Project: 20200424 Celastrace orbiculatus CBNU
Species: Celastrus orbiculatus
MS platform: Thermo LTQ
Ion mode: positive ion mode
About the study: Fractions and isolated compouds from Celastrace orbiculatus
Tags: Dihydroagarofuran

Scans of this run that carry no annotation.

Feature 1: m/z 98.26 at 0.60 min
# > 20 %
89.39,98.27
# ≤ 20 %
88.75

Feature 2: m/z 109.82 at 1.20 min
# > 20 %
89.35,98.37
# ≤ 20 %
97.74

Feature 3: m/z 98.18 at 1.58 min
# > 20 %
89.17,98.39

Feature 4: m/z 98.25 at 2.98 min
# > 20 %
89.39,98.21
# ≤ 20 %
88.78

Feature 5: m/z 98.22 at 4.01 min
# > 20 %
88.76,89.39,98.25

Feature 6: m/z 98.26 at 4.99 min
# > 20 %
89.38,98.27
# ≤ 20 %
88.78

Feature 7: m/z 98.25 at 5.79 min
# > 20 %
89.40,98.23
# ≤ 20 %
88.74

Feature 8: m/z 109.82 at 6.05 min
# > 20 %
89.26,98.38
# ≤ 20 %
97.73

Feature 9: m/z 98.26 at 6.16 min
# > 20 %
88.78,89.39,98.26

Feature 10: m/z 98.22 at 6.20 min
# > 20 %
88.78,89.40,98.19

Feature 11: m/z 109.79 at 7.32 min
# > 20 %
89.29,98.36
# ≤ 20 %
97.74

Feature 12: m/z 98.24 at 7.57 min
# > 20 %
89.40,98.24
# ≤ 20 %
88.79

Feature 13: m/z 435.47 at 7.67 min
# > 20 %
226.17,336.20,417.45
# ≤ 20 %
209.07,210.09,227.16,337.36,418.49

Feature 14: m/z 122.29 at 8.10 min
# > 20 %
101.85
# ≤ 20 %
110.20,110.81

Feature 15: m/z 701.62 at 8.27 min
# > 20 %
701.63
# ≤ 20 %
457.45,458.51,591.57,592.70,657.65,658.67,683.67,684.64

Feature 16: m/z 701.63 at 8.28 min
# > 20 %
701.59
# ≤ 20 %
457.45,493.43,591.72,592.72,657.68,658.84,683.66,684.70

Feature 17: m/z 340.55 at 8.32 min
# > 20 %
210.17,276.87,331.48
# ≤ 20 %
209.21,211.09,227.11,228.16,277.83,332.34

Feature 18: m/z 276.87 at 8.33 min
# > 20 %
210.14,227.24
# ≤ 20 %
211.20,213.24,268.02

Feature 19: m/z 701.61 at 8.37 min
# > 20 %
701.64
# ≤ 20 %
457.44,458.51,493.37,591.64,592.70,657.65,658.69,683.64,684.65

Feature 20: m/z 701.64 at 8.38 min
# > 20 %
701.63
# ≤ 20 %
457.55,591.70,657.59,658.85,683.62,684.61

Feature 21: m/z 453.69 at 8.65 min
# > 20 %
444.64
# ≤ 20 %
210.12,337.24,340.26,389.90,390.59,435.49,445.48

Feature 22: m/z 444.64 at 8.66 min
# > 20 %
331.44,381.01,394.80,435.62
# ≤ 20 %
209.12,210.17,226.15,227.16,267.83,336.25,337.29,340.04,390.45,395.52,436.55

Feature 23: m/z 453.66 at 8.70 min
# > 20 %
390.08,444.62
# ≤ 20 %
210.17,337.25,340.43,435.55,445.49

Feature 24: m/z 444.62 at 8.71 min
# > 20 %
331.53,381.25,395.01,435.60
# ≤ 20 %
209.16,210.13,226.17,326.44,336.20,337.36,340.07,436.56

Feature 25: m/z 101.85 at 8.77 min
# > 20 %
81.37,90.32
# ≤ 20 %
99.19

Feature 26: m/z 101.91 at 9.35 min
# > 20 %
81.36,90.30
# ≤ 20 %
99.22

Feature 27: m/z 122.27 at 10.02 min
# > 20 %
101.87
# ≤ 20 %
80.74,110.08,110.78

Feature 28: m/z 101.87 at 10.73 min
# > 20 %
81.27,90.31
# ≤ 20 %
99.21

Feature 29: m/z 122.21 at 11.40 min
# > 20 %
101.91,110.65
# ≤ 20 %
80.83,100.96,104.91,109.96

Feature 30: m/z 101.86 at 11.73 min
# > 20 %
81.36,90.33
# ≤ 20 %
99.10

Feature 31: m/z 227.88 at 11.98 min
# > 20 %
175.09,186.89,193.10,210.15,211.12
# ≤ 20 %
209.06

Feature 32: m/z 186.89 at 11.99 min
# > 20 %
114.79,124.83,142.80,145.86,163.84
# ≤ 20 %
96.74,135.81,140.70

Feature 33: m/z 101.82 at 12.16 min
# > 20 %
81.39,90.22
# ≤ 20 %
99.19

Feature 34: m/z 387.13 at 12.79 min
# > 20 %
126.91,263.06,265.11,281.17,369.28
# ≤ 20 %
118.88,137.02,144.91,233.15,245.06

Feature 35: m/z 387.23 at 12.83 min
# > 20 %
126.91,263.04,265.11,281.15,369.24
# ≤ 20 %
118.85,136.98,144.91,203.05,233.11,245.07

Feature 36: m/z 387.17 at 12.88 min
# > 20 %
126.92,263.11,265.11,281.19,369.31
# ≤ 20 %
118.91,136.97,144.95,233.08,245.11

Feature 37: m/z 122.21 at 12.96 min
# > 20 %
101.89,110.45
# ≤ 20 %
78.82,80.79,104.82

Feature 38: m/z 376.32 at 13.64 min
# > 20 %
209.14,293.24,302.30,358.31
# ≤ 20 %
275.24,292.20

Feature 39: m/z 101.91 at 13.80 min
# > 20 %
81.35,90.36
# ≤ 20 %
99.21,101.98

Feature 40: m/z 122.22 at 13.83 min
# > 20 %
101.84,110.54
# ≤ 20 %
78.84,80.79,104.92
